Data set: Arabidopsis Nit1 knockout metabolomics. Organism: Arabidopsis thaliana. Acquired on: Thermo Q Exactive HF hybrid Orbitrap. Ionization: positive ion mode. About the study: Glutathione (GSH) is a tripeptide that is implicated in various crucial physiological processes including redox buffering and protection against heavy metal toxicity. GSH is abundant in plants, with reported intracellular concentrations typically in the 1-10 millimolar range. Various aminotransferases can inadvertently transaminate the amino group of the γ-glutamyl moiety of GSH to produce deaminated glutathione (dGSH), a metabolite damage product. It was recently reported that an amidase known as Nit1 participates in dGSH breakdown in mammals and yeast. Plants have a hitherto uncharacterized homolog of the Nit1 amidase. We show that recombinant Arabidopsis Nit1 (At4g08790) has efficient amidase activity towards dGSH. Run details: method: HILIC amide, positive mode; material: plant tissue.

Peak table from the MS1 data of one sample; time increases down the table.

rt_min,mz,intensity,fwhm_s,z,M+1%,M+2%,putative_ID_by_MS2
3.22,240.144,1.8e7,12,1,9,-,C9H22NO6+
3.23,100.112,3.5e7,3,1,6,-,
3.24,147.047,1.6e7,9,1,7,6,
3.24,355.103,7.2e7,5,1,18,3,
3.24,193.050,4.7e7,5,1,11,1,
3.24,164.074,2.4e7,7,1,6,-,
3.24,209.154,1.1e7,9,1,13,-,C13H21O2+
3.33,220.118,6.7e8,6,1,10,1,pantothenic acid; C9H17NO5 [M+H]+
3.33,202.108,8.9e6,6,1,11,-,C9H16NO4+
3.35,128.082,2.3e7,2,1,6,1,C5H10N3O+
3.36,225.076,4.1e8,8,1,12,-,
3.36,207.065,1.9e8,8,1,12,1,C11H11O4+
3.36,404.156,6.7e7,7,1,19,3,
3.36,425.085,1.5e7,7,1,19,5,
3.36,387.129,1.1e7,8,1,20,-,
3.43,207.138,8.7e7,7,1,14,1,
3.43,404.228,2.0e7,7,1,20,-,C19H34NO8+
3.43,387.202,1.4e7,7,1,23,4,
3.43,225.148,1.3e7,8,1,14,-,
3.43,192.077,9.0e6,3,1,9,-,
3.47,138.055,2.0e7,8,-,-,-,
3.51,162.055,2.4e7,5,1,9,-,Indole-3-carboxylic acid; C9H7NO2 [M+H]+
3.54,130.065,3.1e7,3,1,10,-,
3.61,159.044,1.3e7,5,1,11,-,C10H7O2+
3.75,355.103,6.1e7,11,1,18,3,
3.75,193.050,5.0e7,12,1,11,1,
3.75,171.065,1.8e7,11,1,7,-,
3.77,156.113,1.2e7,8,1,7,-,C7H14N3O+
3.80,130.050,1.9e7,27,1,6,-,
3.84,221.059,2.2e7,2,-,-,-,C7H13N2O4S+
3.85,404.228,1.7e7,8,1,22,2,C19H34NO8+
3.85,282.155,1.2e7,3,1,11,-,C11H24NO7+
3.87,100.076,9.4e6,100,-,-,-,
4.04,163.075,1.1e7,6,-,-,-,
4.16,314.181,4.5e7,16,1,13,-,C12H28NO8+
4.26,163.075,1.0e7,3,-,-,-,
4.32,163.075,1.4e7,4,1,11,-,
4.34,360.166,3.5e7,9,1,18,3,
4.35,390.176,6.0e7,7,1,19,3,Syringin; C17H24O9 [M+NH4]+
4.35,193.086,3.8e7,9,1,12,-,C11H13O3+
4.35,289.092,2.0e7,10,1,13,2,C12H17O8+
4.35,268.139,1.2e7,8,1,10,-,C10H22NO7+
4.40,136.062,6.3e7,3,1,6,-,C5H6N5+
4.45,136.062,8.0e7,5,1,5,-,C5H6N5+
4.52,162.076,2.1e7,5,1,7,1,C6H12NO4+
4.62,296.134,9.6e6,6,1,12,2,C11H22NO8+
4.66,124.039,1.7e7,9,1,7,-,
4.66,286.092,1.2e7,10,1,13,2,C12H16NO7+
4.66,298.150,9.8e6,6,1,12,2,C11H24NO8+
4.67,236.114,5.3e7,9,1,10,8,C10H22NOS2+
4.67,398.167,3.5e7,9,1,18,8,
4.67,254.124,1.6e7,9,1,11,2,C9H20NO7+
4.72,118.088,1.9e7,3,1,5,-,
4.72,117.085,5.1e8,4,1,0,-,
4.72,233.163,2.5e7,4,1,7,-,
4.73,118.088,1.9e7,2,1,1,-,
4.75,118.088,1.6e7,2,1,2,-,
4.80,268.104,2.3e7,6,1,10,1,
4.82,300.166,1.9e7,7,1,12,2,C11H26NO8+
4.85,404.192,1.9e7,5,1,20,3,C18H30NO9+
4.88,579.171,1.3e7,6,1,31,-,Kaempferitrin; C27H30O14 [M+H]+
4.93,222.098,2.4e7,4,1,8,9,
4.93,384.151,1.7e7,4,1,16,8,
4.93,371.145,9.5e6,4,1,18,3,C16H23N2O8+
4.94,141.066,1.0e7,6,1,6,-,
4.98,104.107,7.4e8,2,1,7,-,C5H14NO [M]+
5.00,113.164,4.2e7,4,1,5,-,
5.01,104.107,1.4e9,3,1,0,-,C5H14NO [M]+
5.01,105.110,7.4e7,4,1,3,-,
5.01,236.114,7.1e7,3,1,11,9,C10H22NOS2+
5.01,398.167,4.8e7,3,1,20,8,
5.06,342.116,9.9e6,3,1,20,4,
5.06,113.164,9.9e6,3,-,-,-,
5.10,158.081,2.4e8,4,1,8,-,
5.10,193.126,7.2e7,7,1,10,5,C9H21O2S+
5.10,355.179,3.2e7,7,1,17,4,
5.10,337.161,8.1e7,7,1,16,2,C13H25N2O8+
5.10,320.134,3.7e7,7,-,-,-,C13H22NO8+
5.13,160.076,5.7e7,5,-,-,-,C10H10NO+
5.13,130.065,3.4e7,5,-,-,-,
5.13,112.076,1.2e7,7,-,-,-,
5.13,206.051,9.9e6,5,1,11,4,
5.16,222.098,3.0e7,2,1,8,9,
5.16,384.151,2.1e7,2,1,18,9,
5.17,423.180,2.0e7,4,1,19,3,C17H31N2O8S+
5.22,272.113,2.2e7,5,1,12,1,C12H18NO6+
5.23,558.282,1.1e7,7,1,32,6,C29H40N3O8+
5.24,308.134,2.0e7,6,-,-,-,C12H22NO8+
5.24,343.100,1.8e7,3,1,11,7,C11H23N2O6S2+
5.25,253.128,1.0e7,6,1,10,2,C10H21O7+
5.25,270.155,9.7e6,7,1,12,-,C10H24NO7+
5.27,399.122,2.5e8,3,1,20,3,
5.27,237.069,1.3e8,3,1,12,4,C11H13N2O2S+
5.27,160.076,1.2e8,3,1,11,-,C10H10NO+
5.27,130.065,6.5e7,3,1,9,-,
5.27,206.051,2.0e7,3,1,11,4,
5.27,205.043,1.3e7,3,1,8,4,C10H9N2OS+
5.27,479.079,1.2e7,3,1,21,9,
5.27,117.057,1.0e7,2,1,9,-,
5.28,496.106,1.9e7,3,1,21,8,
